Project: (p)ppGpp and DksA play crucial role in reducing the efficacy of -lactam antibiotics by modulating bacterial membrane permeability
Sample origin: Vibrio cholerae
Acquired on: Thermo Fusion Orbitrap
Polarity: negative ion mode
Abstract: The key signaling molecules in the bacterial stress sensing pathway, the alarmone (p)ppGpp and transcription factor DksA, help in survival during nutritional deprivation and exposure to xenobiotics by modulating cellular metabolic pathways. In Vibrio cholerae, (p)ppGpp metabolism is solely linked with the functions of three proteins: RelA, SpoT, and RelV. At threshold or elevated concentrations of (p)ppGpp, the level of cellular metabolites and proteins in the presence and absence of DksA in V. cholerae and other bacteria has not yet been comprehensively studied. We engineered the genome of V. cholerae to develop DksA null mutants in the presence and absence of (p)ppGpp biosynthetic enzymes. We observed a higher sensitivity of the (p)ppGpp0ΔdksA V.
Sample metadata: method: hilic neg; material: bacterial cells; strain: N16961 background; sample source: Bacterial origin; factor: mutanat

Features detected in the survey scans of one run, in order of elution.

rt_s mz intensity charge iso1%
182 191.1077 1.8e4 - -
182 320.0849 1.5e4 - -
182 297.2436 1.1e4 - -
182 294.1793 1.0e4 - -
182 257.2399 1.0e4 - -
182 212.0751 9.1e3 - -
182 267.1464 8.4e3 - -
182 243.0063 5.4e3 - -
184 157.1233 5.1e4 - -
184 452.9127 4.4e4 - -
184 247.1705 4.2e4 1 19
184 344.1828 3.5e4 1 14
184 490.8686 3.5e4 - -
184 173.0819 3.3e4 - -
184 129.0920 2.9e4 - -
184 488.8714 2.9e4 - -
184 492.8659 2.3e4 - -
184 134.9433 1.4e4 - -
184 390.1708 1.2e4 - -
184 566.7984 1.0e4 - -
184 526.8453 9.9e3 - -
184 562.8039 9.1e3 - -
184 169.0869 6.2e3 - -
184 102.0639 4.9e3 - -
186 181.0506 5.7e4 - -
186 416.9360 5.3e4 - -
186 187.0611 4.6e4 - -
186 165.0193 4.0e4 - -
186 450.9155 3.8e4 - -
186 400.9620 1.9e4 - -
186 378.1672 1.7e4 - -
186 454.9098 1.6e4 - -
186 445.1214 1.4e4 - -
186 151.0400 1.2e4 - -
186 436.9386 9.2e3 - -
186 548.8273 7.3e3 - -
187 645.0639 6.2e4 1 25
187 91.0551 4.9e4 - -
187 720.9937 3.0e4 - -
187 269.0809 2.7e4 - -
187 593.1133 1.9e4 - -
187 293.0032 7.9e3 - -
187 493.1212 7.3e3 - -
187 200.1737 6.4e3 - -
187 382.8865 5.0e3 - -
189 683.0197 5.2e4 - -
189 267.0211 2.5e4 - -
189 631.0692 2.3e4 - -
189 879.1673 1.6e4 1 38
189 337.0903 1.5e4 - -
189 667.0461 1.5e4 - -
189 267.1242 1.4e4 - -
189 267.1143 1.3e4 - -
189 706.9992 1.1e4 - -
189 155.0461 1.0e4 - -
189 423.0908 7.6e3 - -
189 373.1004 6.4e3 - -
189 703.0223 6.3e3 - -
189 705.0196 5.9e3 - -
191 325.0323 5.6e4 1 12
191 267.0185 2.1e4 - -
191 758.9493 2.0e4 - -
191 265.9157 1.5e4 - -
191 418.9334 1.3e4 - -
191 868.8594 1.1e4 - -
191 158.9390 1.0e4 - -
191 724.9708 7.3e3 - -
191 447.0537 5.0e3 - -
193 268.2393 1.3e4 - -
193 474.8945 1.3e4 - -
193 472.8974 1.0e4 - -
193 440.9806 9.6e3 - -
193 794.9268 7.8e3 - -
194 685.0167 4.1e4 1 27
194 424.9676 3.2e4 - -
194 718.9966 2.4e4 - -
194 368.0251 1.8e4 - -
194 463.0278 1.5e4 - -
194 434.9964 1.5e4 - -
194 426.9649 1.1e4 - -
194 433.0382 9.3e3 - -
194 185.1547 8.8e3 - -
194 721.9966 8.2e3 - -
194 160.8436 7.7e3 - -
194 512.9159 6.9e3 - -
194 423.0093 6.9e3 - -
196 720.9755 2.5e4 - -
196 438.9832 2.0e4 - -
196 756.9521 1.6e4 - -
196 760.9468 9.7e3 - -
196 870.8567 9.2e3 - -
196 397.0801 8.5e3 - -
196 201.8020 7.9e3 - -
196 408.9937 7.8e3 - -
196 498.9001 7.5e3 - -
196 500.8976 6.8e3 - -
196 759.9527 5.1e3 - -
198 398.9648 2.3e4 - -
198 722.9910 1.2e4 - -
198 669.0429 1.0e4 - -
198 267.0254 9.5e3 - -
198 742.9757 8.9e3 - -
198 740.9783 8.4e3 - -
198 778.9343 4.9e3 - -
200 160.0614 4.9e4 - -
200 254.0801 2.8e4 - -
200 705.0015 1.2e4 - -
200 415.9422 7.8e3 - -
200 731.0045 6.9e3 - -
200 403.3067 5.9e3 - -
202 103.0399 2.5e4 - -
202 228.9079 1.4e4 - -
202 267.0319 9.9e3 - -
202 238.9368 9.9e3 - -
202 953.1000 9.4e3 - -
202 989.0757 6.2e3 - -
202 866.8616 5.6e3 - -
202 117.0345 5.4e3 - -
202 235.9187 5.4e3 - -
203 190.9519 3.9e4 - -
203 273.0017 2.4e4 - -
203 496.9888 1.9e4 - -
203 174.9779 1.7e4 - -
203 532.9655 1.1e4 - -
203 570.9215 1.1e4 - -
203 951.1009 1.1e4 - -
203 461.0123 1.0e4 - -
203 345.0015 8.0e3 - -
203 534.9627 7.8e3 - -
203 201.9970 6.6e3 - -
203 729.0931 6.4e3 - -
203 534.9444 5.3e3 - -
203 723.9757 5.1e3 - -
203 481.0146 5.0e3 - -
205 423.0562 5.3e4 1 18
205 449.0121 2.4e4 - -
205 279.8580 1.8e4 - -
205 459.0330 1.7e4 - -
205 277.8609 1.5e4 - -
205 684.0233 1.2e4 - -
205 257.0283 1.1e4 - -
205 407.0822 9.2e3 - -
205 498.9860 8.8e3 - -
205 796.9055 8.6e3 - -
205 281.8554 7.4e3 - -
205 572.9187 7.2e3 - -
205 241.8841 7.2e3 - -
205 461.0301 6.5e3 - -
205 832.8823 5.9e3 - -
205 935.1266 5.3e3 - -
205 216.9446 5.0e3 - -
207 611.0840 3.1e4 - -
207 192.9488 1.2e4 - -
207 357.2146 1.0e4 - -
207 633.0662 8.6e3 - -
207 217.9710 7.1e3 - -
207 650.0437 6.2e3 - -
207 117.0032 5.9e3 - -
209 647.0430 5.0e4 - -
209 152.9957 4.4e4 - -
209 877.1681 3.5e4 - -
209 335.0611 3.1e4 - -
209 352.0383 2.2e4 - -
209 722.9728 2.2e4 - -
209 657.0720 1.7e4 - -
209 353.0332 1.3e4 - -
209 915.1225 1.1e4 - -
209 649.0582 9.0e3 - -
209 176.9749 6.3e3 - -
209 506.9704 5.8e3 - -
212 281.0359 6.2e4 - -
212 304.0476 4.1e4 - -
212 374.2450 3.8e4 - -
212 434.2663 3.4e4 1 19
212 222.0633 1.3e4 - -
212 306.0446 1.2e4 - -
212 346.9998 1.2e4 - -
212 348.9978 1.0e4 - -
212 399.0774 1.0e4 - -
212 459.2026 9.7e3 - -
212 648.0639 9.7e3 - -
212 194.9969 9.4e3 - -
212 283.0688 6.8e3 - -
212 595.1103 6.0e3 - -
214 710.0386 5.7e3 - -
216 456.0790 3.4e4 1 15
216 649.0405 2.3e4 - -
216 841.1909 1.5e4 - -
216 796.1133 9.7e3 - -
216 839.2121 8.6e3 - -
217 349.0767 4.1e4 1 17
217 418.1231 2.7e4 1 20
217 803.2358 2.0e4 1 41
217 267.0337 1.4e4 - -
217 836.0671 9.9e3 - -
217 598.1503 9.1e3 - -
217 267.1190 7.8e3 - -
217 494.0528 6.5e3 - -
217 440.1052 6.2e3 - -
217 534.1706 6.1e3 - -
217 167.8775 5.4e3 - -
217 917.1217 5.3e3 - -
217 302.1724 5.1e3 - -
219 557.1364 2.2e4 - -
219 492.0558 1.8e4 - -
219 187.0976 1.6e4 - -
219 878.1712 1.5e4 - -
219 267.0277 1.2e4 - -
219 648.0462 1.1e4 - -
219 671.0877 9.7e3 - -
219 760.1365 9.3e3 - -
219 522.9447 7.8e3 - -
219 612.0878 7.0e3 - -
219 879.1455 6.8e3 - -
219 550.0143 6.6e3 - -
219 724.1601 6.5e3 - -
221 267.0201 2.3e4 - -
221 327.0293 1.9e4 - -
221 834.0690 1.6e4 - -
221 540.0405 1.0e4 - -
221 361.0090 8.4e3 - -
221 532.0092 8.0e3 - -
221 605.9421 6.9e3 - -
221 514.0377 6.5e3 - -
223 231.1351 6.5e4 1 8
223 565.9884 3.2e4 1 21
223 528.0324 2.2e4 - -
223 530.0119 1.6e4 - -
223 380.9773 1.1e4 - -
223 569.9832 6.3e3 - -
223 191.0210 4.9e3 - -
225 601.9653 2.0e4 - -
225 603.9623 2.0e4 - -
225 161.0454 1.6e4 - -
225 530.0294 1.3e4 - -
225 639.9213 1.1e4 - -
225 641.9181 1.1e4 - -
225 603.9444 7.5e3 - -
225 713.8534 7.4e3 - -
225 643.9156 7.2e3 - -
225 155.0712 5.0e3 - -
226 358.1986 1.9e4 - -
226 715.8504 1.2e4 - -
226 605.9594 7.9e3 - -
226 350.0511 7.1e3 - -
228 296.1002 2.7e4 - -
228 348.0540 1.3e4 - -
228 371.8400 9.1e3 - -
228 544.8893 7.2e3 - -
228 127.0399 6.7e3 - -
228 677.8947 5.7e3 - -
228 362.9004 5.5e3 - -
228 267.2331 5.3e3 - -
230 317.9102 3.6e4 - -
230 139.0229 2.9e4 - -
230 243.9776 2.3e4 - -
230 321.9044 1.7e4 - -
230 171.0298 1.5e4 - -
230 178.0370 1.4e4 - -
230 301.9363 8.8e3 - -
230 72.0089 8.3e3 - -
230 122.0327 7.4e3 - -
230 291.9623 7.3e3 - -
230 209.9979 6.2e3 - -
230 694.7518 6.2e3 - -
230 339.8760 5.8e3 - -
230 169.0869 5.6e3 - -
232 297.9074 6.4e4 1 8
232 234.0036 3.9e4 - -
232 261.9486 2.7e4 - -
232 151.0390 2.7e4 - -
232 560.8635 1.8e4 - -
232 208.0477 1.2e4 - -
232 166.8605 1.1e4 - -
232 562.8607 1.1e4 - -
232 232.0453 1.0e4 - -
232 708.7286 9.3e3 - -
232 303.9333 8.5e3 - -
232 301.0917 8.3e3 - -
232 373.8373 8.2e3 - -
232 209.8535 7.7e3 - -
232 158.1266 6.1e3 - -
232 617.6349 6.0e3 - -
232 126.0307 5.8e3 - -
232 542.8922 5.7e3 - -
232 117.0555 5.5e3 - -
232 152.9862 5.3e3 - -
233 158.9889 5.7e4 - -
233 171.1390 2.7e4 - -
233 248.0192 2.4e4 - -
233 281.9335 2.0e4 - -
233 283.9305 1.4e4 - -
233 182.0319 1.3e4 - -
233 218.0296 1.2e4 - -
233 336.1585 1.1e4 - -
233 558.8661 1.1e4 - -
233 317.9651 1.1e4 - -
233 301.9021 1.1e4 - -
233 634.7961 9.8e3 - -
233 309.9336 9.7e3 - -
233 707.5417 9.0e3 - -
233 339.0476 8.6e3 - -
233 213.0378 7.9e3 - -
233 360.9031 7.2e3 - -
233 409.8140 7.1e3 - -
233 331.9808 7.1e3 - -
233 138.0420 6.5e3 - -
233 523.6996 6.3e3 - -
233 693.5647 6.1e3 - -
233 483.7464 6.0e3 - -
233 381.8689 5.7e3 - -
233 224.1657 5.0e3 - -
235 259.9515 3.3e4 - -
235 319.9073 3.3e4 - -
235 337.8785 2.8e4 - -
235 307.9362 2.2e4 - -
235 211.0014 1.6e4 - -
235 178.0438 8.1e3 - -
235 633.6090 7.9e3 - -
235 710.7256 7.6e3 - -
235 635.6067 7.0e3 - -
235 447.7700 7.0e3 - -
235 196.0476 6.9e3 - -
235 636.7933 6.7e3 - -
235 407.8168 6.2e3 - -
235 449.7672 5.7e3 - -
235 375.8346 5.5e3 - -
235 321.9518 5.2e3 - -
235 324.9138 5.0e3 - -
235 692.7544 4.8e3 - -
237 208.0008 1.9e4 - -
237 245.9746 1.6e4 - -
237 168.8575 8.7e3 - -
237 272.0552 8.4e3 - -
237 340.0222 6.9e3 - -
237 705.5443 6.9e3 - -
237 283.7863 6.6e3 - -
237 559.6764 6.4e3 - -
237 173.5507 6.3e3 - -
237 709.5391 5.7e3 - -
239 135.9208 4.5e4 - -
239 182.8345 3.3e4 - -
239 135.0311 3.0e4 - -
239 181.0479 2.9e4 - -
239 180.0162 1.4e4 - -
239 267.0930 1.3e4 - -
239 312.1723 9.7e3 - -
239 304.0634 8.9e3 - -
239 691.5673 6.5e3 - -
239 114.9339 5.9e3 - -
239 261.8926 5.7e3 - -
239 155.0349 5.3e3 - -
239 403.3067 5.1e3 - -
240 94.9249 5.8e4 - -
240 302.0663 2.3e4 - -
240 112.8970 1.2e4 - -
240 117.9285 1.2e4 - -
240 162.9398 1.2e4 - -
240 262.7590 1.2e4 - -
240 154.0369 1.0e4 - -
240 164.8393 9.7e3 - -
240 327.0948 8.5e3 - -
240 674.4067 6.9e3 - -
240 169.8771 5.4e3 - -
240 175.0611 5.1e3 - -
240 288.1568 5.0e3 - -
242 332.6970 6.6e4 - -
242 334.6942 5.1e4 - -
242 318.7202 2.6e4 - -
242 120.9276 2.4e4 - -
242 314.7259 2.1e4 - -
242 93.0456 2.0e4 - -
242 259.8163 1.6e4 - -
242 672.4099 7.9e3 - -
242 361.7134 7.7e3 - -
242 394.6501 6.8e3 - -
242 344.1829 6.6e3 - -
242 280.8117 6.2e3 - -
242 408.9465 5.2e3 - -
242 194.9058 4.9e3 - -
242 160.9354 4.9e3 - -
244 477.1728 5.2e4 1 22
244 256.7672 4.8e4 - -
244 257.8193 4.3e4 - -
244 316.7230 3.7e4 - -
244 119.9468 3.6e4 - -
244 406.6296 2.4e4 - -
244 110.8999 2.1e4 - -
244 408.6269 2.1e4 - -
244 220.9710 2.1e4 - -
244 146.9658 2.1e4 - -
244 102.9567 2.0e4 - -
244 180.0526 1.5e4 - -
244 513.1495 1.3e4 - -
244 121.9439 1.3e4 - -
244 320.7175 1.2e4 - -
244 266.7961 1.1e4 - -
244 359.7161 1.1e4 - -
244 692.3780 1.1e4 - -
244 125.0355 9.7e3 - -
